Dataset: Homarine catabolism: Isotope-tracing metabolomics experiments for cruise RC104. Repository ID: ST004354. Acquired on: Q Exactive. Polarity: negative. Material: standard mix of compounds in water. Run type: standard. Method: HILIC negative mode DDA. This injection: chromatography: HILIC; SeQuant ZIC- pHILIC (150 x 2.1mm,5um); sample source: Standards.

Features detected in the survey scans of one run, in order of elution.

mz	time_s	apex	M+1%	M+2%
157.011	1149	1.7e4	-	-
188.057	1149	1.5e4	-	-
249.966	1149	1.3e4	-	-
237.124	1149	1.3e4	-	-
136.939	1149	1.2e4	-	-
195.947	1149	1.1e4	-	-
221.154	1149	1.0e4	-	-
124.039	1149	9.6e3	-	-
160.051	1150	3.6e4	-	-
120.019	1150	3.4e4	-	-
198.078	1150	2.7e4	-	-
110.024	1150	2.5e4	-	-
158.035	1150	1.5e4	-	-
132.019	1150	1.4e4	-	-
159.030	1150	1.4e4	-	-
203.057	1150	1.4e4	-	-
67.029	1150	1.3e4	-	-
99.055	1150	1.3e4	-	-
200.057	1150	1.2e4	-	-
176.082	1150	1.1e4	-	-
276.942	1150	1.1e4	-	-
174.066	1151	2.2e4	-	-
210.078	1151	1.8e4	-	-
204.088	1151	1.2e4	-	-
215.993	1152	1.7e4	-	-
176.046	1152	1.4e4	-	-
235.121	1152	1.4e4	-	-
262.901	1152	1.3e4	-	-
177.041	1152	1.2e4	-	-
99.044	1152	1.1e4	-	-
211.912	1154	5.6e4	-	-
212.236	1154	5.6e4	-	-
250.963	1154	1.8e4	-	-
264.943	1155	2.1e4	-	-
203.093	1155	1.6e4	-	-
157.011	1156	2.0e4	-	-
131.997	1156	9.6e3	-	-
104.024	1159	2.0e4	-	-
199.073	1159	1.1e4	-	-
221.937	1159	1.1e4	-	-
168.041	1159	9.6e3	-	-
65.997	1160	5.8e4	-	-
94.003	1160	2.8e4	-	-
253.924	1160	1.5e4	-	-
94.040	1160	1.5e4	-	-
227.058	1160	1.4e4	-	-
212.026	1160	1.4e4	-	-
157.997	1160	1.1e4	-	-
311.897	1160	1.1e4	-	-
82.048	1160	1.1e4	-	-
340.892	1160	9.7e3	-	-
80.011	1161	5.8e4	-	-
188.954	1161	3.4e4	-	-
114.985	1161	3.1e4	-	-
84.027	1161	2.3e4	-	-
143.915	1161	1.7e4	-	-
211.280	1162	4.5e4	-	-
183.067	1162	1.9e4	-	-
116.958	1162	1.8e4	-	-
257.947	1162	1.8e4	-	-
205.073	1162	1.5e4	-	-
90.932	1162	1.4e4	-	-
192.976	1162	1.3e4	-	-
164.065	1162	1.1e4	-	-
160.953	1162	1.1e4	-	-
232.924	1162	1.0e4	-	-
166.952	1163	1.8e4	-	-
208.949	1165	3.1e4	-	-
230.954	1165	1.6e4	-	-
142.040	1166	1.6e4	-	-
347.882	1166	1.2e4	-	-
134.960	1167	3.7e4	-	-
242.933	1167	1.4e4	-	-
245.914	1169	1.6e4	-	-
212.132	1170	2.6e4	-	-
250.922	1170	2.4e4	-	-
112.050	1170	1.4e4	-	-
99.055	1170	1.2e4	-	-
134.988	1170	1.1e4	-	-
75.007	1171	6.5e4	-	-
121.028	1171	4.7e4	-	-
212.017	1171	2.7e4	-	-
157.011	1171	1.9e4	-	-
118.004	1171	1.6e4	-	-
316.901	1171	1.6e4	-	-
215.082	1171	1.3e4	-	-
227.057	1171	1.2e4	-	-
141.000	1172	7.1e4	-	-
348.913	1172	1.4e4	-	-
288.958	1172	1.3e4	-	-
90.976	1172	1.1e4	-	-
258.944	1174	2.3e4	-	-
100.003	1174	2.1e4	-	-
300.924	1174	1.9e4	-	-
199.170	1174	1.4e4	-	-
254.913	1174	1.1e4	-	-
271.901	1175	2.4e4	-	-
76.003	1175	2.4e4	-	-
210.078	1175	1.9e4	-	-
235.121	1175	1.5e4	-	-
122.024	1175	1.1e4	-	-
61.026	1176	1.7e4	-	-
355.870	1176	1.3e4	-	-
141.029	1178	1.4e4	-	-
276.942	1178	1.2e4	-	-
208.949	1179	3.9e4	-	-
74.988	1179	1.7e4	-	-
310.898	1179	1.4e4	-	-
135.038	1179	1.1e4	-	-
319.387	1179	9.9e3	-	-
90.965	1180	1.3e4	-	-
284.268	1180	1.3e4	-	-
93.008	1182	8.9e4	-	-
161.046	1182	4.9e4	-	-
96.055	1182	4.7e4	-	-
89.013	1182	3.6e4	-	-
117.019	1182	3.5e4	-	-
184.062	1182	3.4e4	-	-
201.077	1182	3.2e4	-	-
161.082	1182	2.9e4	-	-
176.046	1182	2.8e4	-	-
179.057	1182	2.6e4	-	-
117.045	1182	1.5e4	-	-
73.016	1182	1.4e4	-	-
319.885	1182	1.3e4	-	-
212.094	1183	8.4e4	-	-
262.912	1183	1.6e4	-	-
168.041	1183	1.2e4	-	-
119.035	1183	1.1e4	-	-
212.018	1184	2.9e4	-	-
154.086	1184	1.1e4	-	-
166.951	1185	1.5e4	-	-
207.949	1185	1.3e4	-	-
347.882	1185	1.2e4	-	-
168.960	1185	9.7e3	-	-
115.039	1186	2.9e4	-	-
152.954	1186	1.5e4	-	-
253.924	1186	1.3e4	-	-
250.963	1188	1.2e4	-	-
110.024	1189	2.6e4	-	-
261.913	1189	2.5e4	43	-
157.011	1189	1.9e4	-	-
228.089	1189	1.3e4	-	-
125.071	1189	1.2e4	-	-
116.079	1189	1.2e4	-	-
326.875	1189	1.1e4	-	-
133.040	1190	4.4e4	-	-
107.037	1190	2.2e4	-	-
141.066	1190	1.9e4	-	-
126.030	1190	1.9e4	-	-
176.082	1190	1.8e4	-	-
185.083	1190	1.8e4	-	-
85.040	1190	1.7e4	-	-
203.093	1190	1.7e4	-	-
94.040	1190	1.6e4	-	-
162.078	1190	1.5e4	-	-
158.072	1190	1.4e4	-	-
149.082	1190	1.4e4	-	-
180.077	1190	1.4e4	-	-
200.057	1190	1.4e4	-	-
141.030	1190	1.3e4	-	-
84.027	1190	1.3e4	-	-
97.003	1190	9.7e3	-	-
255.923	1192	1.7e4	-	-
251.921	1192	1.6e4	-	-
160.948	1192	9.8e3	-	-
256.922	1193	1.8e4	-	-
122.071	1193	1.4e4	-	-
217.072	1193	1.2e4	-	-
148.112	1194	4.0e4	-	-
131.082	1194	4.0e4	-	-
147.030	1194	1.7e4	-	-
115.029	1194	1.6e4	-	-
179.941	1194	1.5e4	-	-
61.003	1194	1.5e4	-	-
137.071	1194	1.2e4	-	-
264.911	1197	2.6e4	40	-
61.036	1198	3.8e4	-	-
227.057	1198	1.6e4	-	-
212.026	1198	1.5e4	-	-
174.107	1198	1.4e4	-	-
149.035	1198	1.2e4	-	-
274.922	1198	1.1e4	-	-
99.044	1198	1.0e4	-	-
208.949	1200	4.7e4	-	-
108.044	1200	1.4e4	-	-
158.955	1200	1.2e4	-	-
121.028	1201	3.8e4	-	-
211.067	1201	1.2e4	-	-
212.123	1202	1.4e4	-	-
206.162	1202	1.3e4	-	-
267.903	1202	1.2e4	-	-
99.007	1202	1.1e4	-	-
157.086	1202	1.0e4	-	-
212.132	1203	2.5e4	-	-
90.932	1203	2.1e4	-	-
157.011	1203	1.8e4	-	-
318.886	1203	1.5e4	-	-
96.984	1203	1.3e4	-	-
75.007	1204	5.9e4	-	-
293.176	1204	1.5e4	-	-
61.005	1204	1.4e4	-	-
168.960	1204	1.1e4	-	-
121.028	1206	3.7e4	-	-
235.121	1206	1.4e4	-	-
137.054	1206	1.2e4	-	-
92.974	1207	1.6e4	-	-
254.913	1207	1.4e4	-	-
264.412	1208	1.8e4	-	-
215.082	1208	1.5e4	-	-
212.361	1208	1.2e4	-	-
211.787	1208	1.0e4	-	-
193.073	1210	1.8e4	-	-
262.414	1210	1.1e4	-	-
61.036	1211	2.3e4	-	-
128.034	1211	1.8e4	-	-
272.900	1211	1.3e4	-	-
117.055	1211	1.1e4	-	-
94.029	1212	3.6e4	-	-
192.976	1212	1.4e4	-	-
200.094	1212	1.1e4	-	-
66.008	1213	6.6e4	-	-
161.046	1213	5.6e4	-	-
146.071	1213	5.1e4	-	-
107.037	1213	2.2e4	-	-
205.073	1213	2.1e4	-	-
141.029	1213	2.0e4	-	-
158.035	1213	1.8e4	-	-
92.974	1213	1.7e4	-	-
123.030	1213	1.4e4	-	-
94.040	1213	1.4e4	-	-
149.054	1213	1.3e4	-	-
99.055	1213	1.3e4	-	-
96.044	1213	1.1e4	-	-
158.016	1213	1.1e4	-	-
75.007	1215	6.4e4	-	-
71.013	1215	1.3e4	-	-
125.071	1215	1.2e4	-	-
72.992	1215	1.2e4	-	-
147.019	1215	1.0e4	-	-
160.948	1215	1.0e4	-	-
284.268	1215	9.8e3	-	-
340.916	1216	1.5e4	-	-
108.044	1216	1.4e4	-	-
215.993	1216	1.2e4	-	-
122.024	1216	1.1e4	-	-
212.038	1216	1.1e4	-	-
238.948	1217	1.8e4	-	-
114.055	1217	1.3e4	-	-
179.941	1217	1.1e4	-	-
136.939	1219	1.2e4	-	-
137.071	1219	1.1e4	-	-
143.915	1219	9.9e3	-	-
250.963	1220	1.3e4	-	-
116.079	1220	1.0e4	-	-
255.923	1222	1.9e4	-	-
249.966	1222	1.6e4	-	-
316.901	1222	1.1e4	-	-
96.984	1224	1.3e4	-	-
158.963	1224	9.6e3	-	-
76.987	1225	3.9e4	-	-
157.011	1225	1.8e4	-	-
117.045	1225	1.8e4	-	-
89.980	1225	1.6e4	-	-
61.002	1225	1.5e4	-	-
167.057	1225	1.1e4	-	-
199.073	1225	9.7e3	-	-
61.036	1226	4.3e4	-	-
135.019	1226	1.9e4	-	-
158.046	1226	1.9e4	-	-
85.039	1226	1.8e4	-	-
177.041	1226	1.2e4	-	-
187.062	1228	4.1e4	-	-
194.969	1228	2.2e4	-	-
61.026	1228	1.9e4	-	-
261.913	1228	1.9e4	-	-
109.076	1228	1.9e4	-	-
205.073	1228	1.9e4	-	-
217.073	1228	1.6e4	-	-
254.913	1228	1.4e4	-	-
174.078	1228	1.3e4	-	-
311.896	1228	1.3e4	-	-
162.078	1229	1.5e4	-	-
200.057	1229	1.4e4	-	-
125.071	1229	1.3e4	-	-
211.280	1230	5.1e4	-	-
212.874	1230	4.3e4	-	-
263.912	1230	3.4e4	-	-
152.954	1230	1.7e4	-	-
212.123	1230	1.7e4	-	-
99.055	1230	1.6e4	-	-
242.922	1230	1.4e4	-	-
160.953	1230	9.7e3	-	-
176.046	1231	2.0e4	-	-
158.035	1231	1.6e4	-	-
162.030	1231	1.5e4	-	-
310.898	1231	1.5e4	-	-
199.170	1231	1.4e4	-	-
137.054	1231	1.3e4	-	-
169.051	1231	1.1e4	-	-
133.040	1233	4.2e4	-	-
172.062	1233	4.1e4	-	-
173.082	1233	3.9e4	-	-
89.013	1233	3.8e4	-	-
135.030	1233	2.6e4	-	-
183.067	1233	2.6e4	-	-
135.067	1233	2.5e4	-	-
203.057	1233	2.3e4	-	-
149.035	1233	2.3e4	-	-
228.089	1233	1.9e4	-	-
147.030	1233	1.9e4	-	-
115.029	1233	1.7e4	-	-
158.071	1233	1.5e4	-	-
192.077	1233	1.2e4	-	-
119.035	1233	1.1e4	-	-
151.070	1233	1.0e4	-	-
61.017	1234	5.8e4	-	-
121.028	1234	4.1e4	-	-
212.131	1234	3.1e4	-	-
212.019	1234	2.2e4	-	-
149.054	1234	1.5e4	-	-
117.055	1234	1.2e4	-	-
168.041	1234	1.1e4	-	-
93.000	1235	1.9e4	-	-
232.964	1235	1.2e4	-	-
90.932	1236	1.2e4	-	-
166.951	1238	2.0e4	-	-
235.121	1238	1.4e4	-	-
227.057	1238	1.3e4	-	-
72.992	1238	1.1e4	-	-
362.870	1238	1.0e4	-	-
261.913	1239	1.8e4	-	-
316.901	1239	1.1e4	-	-
150.958	1240	5.8e4	-	-
208.949	1240	3.6e4	-	-
109.076	1240	1.9e4	-	-
185.083	1240	1.8e4	-	-
159.030	1240	1.4e4	-	-
211.067	1240	1.1e4	-	-
121.059	1242	1.8e4	-	-
114.055	1243	1.1e4	-	-
134.988	1243	1.0e4	-	-
157.011	1244	2.1e4	-	-
105.935	1244	1.9e4	-	-
71.013	1244	1.2e4	-	-
121.028	1245	3.3e4	-	-
61.002	1245	1.9e4	-	-
262.414	1245	1.1e4	-	-
161.082	1246	2.5e4	-	-
94.040	1246	1.7e4	-	-
230.104	1246	1.5e4	-	-
211.787	1246	1.5e4	-	-
225.089	1246	1.4e4	-	-
212.362	1246	1.3e4	-	-
99.008	1246	9.8e3	-	-
75.007	1248	7.3e4	-	-
107.037	1248	2.2e4	-	-
142.040	1248	1.9e4	-	-
215.082	1248	1.5e4	-	-
115.014	1248	1.4e4	-	-
220.944	1248	1.4e4	-	-
250.963	1248	1.3e4	-	-
211.062	1248	1.1e4	-	-
66.009	1249	8.7e4	-	-
146.035	1249	4.6e4	-	-
110.043	1249	4.4e4	-	-
135.055	1249	4.1e4	-	-
94.003	1249	3.8e4	-	-
84.027	1249	3.3e4	-	-
155.045	1249	1.7e4	-	-
200.057	1249	1.6e4	-	-
118.004	1249	1.3e4	-	-
122.071	1249	1.3e4	-	-
204.088	1249	1.3e4	-	-
85.003	1249	1.2e4	-	-
203.057	1249	1.1e4	-	-
84.044	1249	1.1e4	-	-
100.989	1249	1.0e4	-	-
119.035	1249	1.0e4	-	-
319.387	1249	1.0e4	-	-
125.071	1250	1.7e4	-	-
199.170	1252	1.2e4	-	-
96.984	1252	1.1e4	-	-
264.911	1253	1.9e4	-	-
275.945	1253	1.8e4	-	-
166.951	1253	1.6e4	-	-
340.916	1253	1.3e4	-	-
157.010	1254	1.8e4	-	-
293.176	1254	1.4e4	-	-
96.019	1255	1.2e4	-	-
99.925	1255	1.1e4	-	-
143.070	1255	1.1e4	-	-
123.038	1255	9.8e3	-	-
146.097	1256	1.9e4	-	-
235.121	1256	1.7e4	-	-
61.004	1256	1.6e4	-	-
157.000	1258	1.5e4	-	-
85.003	1258	1.1e4	-	-
121.028	1259	3.4e4	-	-
107.037	1259	2.3e4	-	-
